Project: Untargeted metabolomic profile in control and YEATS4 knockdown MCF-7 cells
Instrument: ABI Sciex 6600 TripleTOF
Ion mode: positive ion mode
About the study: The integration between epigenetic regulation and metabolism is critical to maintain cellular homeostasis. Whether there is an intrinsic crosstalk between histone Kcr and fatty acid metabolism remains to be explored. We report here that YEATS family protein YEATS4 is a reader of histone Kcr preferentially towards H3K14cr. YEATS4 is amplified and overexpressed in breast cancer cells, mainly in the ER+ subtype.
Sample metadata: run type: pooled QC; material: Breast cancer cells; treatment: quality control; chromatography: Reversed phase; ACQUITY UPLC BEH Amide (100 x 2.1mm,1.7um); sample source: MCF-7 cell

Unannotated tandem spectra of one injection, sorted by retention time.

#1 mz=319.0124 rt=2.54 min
68.016 [0.27]
70.033 [0.41]
96.011 [0.54]
98.983 [0.14]
103.038 [0.14]
110.979 [0.54]
113.123 [0.14]
114.029 [0.14]
120.910 [0.14]
136.061 [0.14]
140.988 [0.14]
141.876 [0.14]
150.986 [1.00]
154.990 [0.14]
161.874 [0.14]
164.818 [0.14]
169.003 [0.27]
171.007 [0.27]
184.085 [0.14]
196.178 [0.14]
201.234 [0.14]
211.017 [0.27]

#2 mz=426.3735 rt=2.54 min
60.082 [0.12]
85.030 [1.00]
265.266 [0.06]
367.294 [0.07]
426.375 [0.85]

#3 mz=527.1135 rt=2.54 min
85.032 [0.30]
124.128 [0.10]
136.064 [0.20]
137.066 [0.10]
150.985 [0.20]
211.000 [0.30]
218.837 [0.10]
221.969 [0.10]
222.830 [0.10]
223.011 [0.20]
225.032 [0.10]
241.772 [0.20]
258.860 [0.10]
263.023 [0.20]
265.266 [0.10]
283.037 [0.40]
284.064 [0.10]
349.410 [0.20]
367.305 [0.20]
395.065 [0.60]
426.375 [1.00]
527.113 [0.20]

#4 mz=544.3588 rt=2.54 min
86.099 [0.14]
104.108 [0.06]
146.983 [0.36]
184.082 [1.00]
339.299 [0.27]
361.273 [0.06]
485.286 [0.77]
544.363 [0.58]

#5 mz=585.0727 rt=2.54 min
96.928 [0.26]
146.979 [0.07]
155.023 [0.07]
163.105 [0.07]
174.799 [0.13]
184.080 [0.20]
191.092 [0.07]
208.946 [0.20]
217.204 [0.07]
297.981 [0.13]
340.997 [0.41]
359.008 [0.13]
374.051 [0.13]
395.068 [0.20]
407.265 [0.13]
416.064 [0.33]
417.048 [1.00]
485.296 [0.33]
527.120 [0.13]
527.381 [0.13]
544.359 [0.33]
549.098 [0.78]

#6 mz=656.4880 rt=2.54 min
104.108 [0.25]
144.065 [0.03]
146.990 [0.03]
171.039 [0.03]
184.087 [0.14]
233.138 [0.03]
236.887 [0.03]
257.117 [0.06]
258.119 [0.03]
267.022 [0.03]
277.888 [0.03]
294.956 [0.03]
302.178 [0.03]
307.924 [0.03]
341.002 [0.06]
374.031 [0.06]
417.065 [0.06]
485.680 [0.06]
549.091 [0.06]
597.413 [0.27]
638.474 [0.06]
656.490 [1.00]

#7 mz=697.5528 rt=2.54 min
86.098 [0.04]
514.483 [0.11]
638.478 [0.50]
697.547 [1.00]

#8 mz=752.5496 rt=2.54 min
514.480 [0.10]
569.484 [0.07]
638.481 [0.35]
693.473 [0.09]
697.550 [1.00]
752.552 [0.43]

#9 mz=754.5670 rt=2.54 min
53.985 [0.01]
60.960 [0.01]
71.074 [0.01]
86.100 [0.02]
136.827 [0.01]
146.993 [0.01]
184.080 [0.03]
207.884 [0.01]
216.854 [0.01]
232.892 [0.01]
262.058 [0.03]
263.060 [0.01]
474.885 [0.01]
510.313 [0.02]
549.506 [0.02]
571.481 [0.04]
613.528 [0.01]
693.488 [0.01]
694.525 [0.01]
695.488 [0.15]
752.552 [0.04]
754.573 [1.00]

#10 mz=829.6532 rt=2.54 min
184.078 [1.00]
695.492 [0.11]
754.565 [0.51]
770.613 [0.07]
811.701 [0.05]

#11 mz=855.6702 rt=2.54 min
86.096 [0.03]
184.083 [0.17]
208.158 [0.01]
225.879 [0.01]
230.989 [0.01]
262.178 [0.01]
273.780 [0.01]
281.863 [0.01]
298.913 [0.01]
303.009 [0.01]
311.751 [0.01]
355.128 [0.01]
357.407 [0.01]
371.760 [0.01]
384.112 [0.01]
396.158 [0.01]
672.601 [0.03]
770.574 [0.03]
796.608 [0.08]
829.665 [0.13]
849.770 [0.03]
855.667 [1.00]

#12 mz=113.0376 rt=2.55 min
40.021 [0.15]
42.035 [0.09]
43.019 [0.14]
44.014 [0.07]
53.004 [0.08]
68.014 [0.17]
70.030 [1.00]
95.030 [0.08]
96.012 [0.98]
113.039 [0.13]
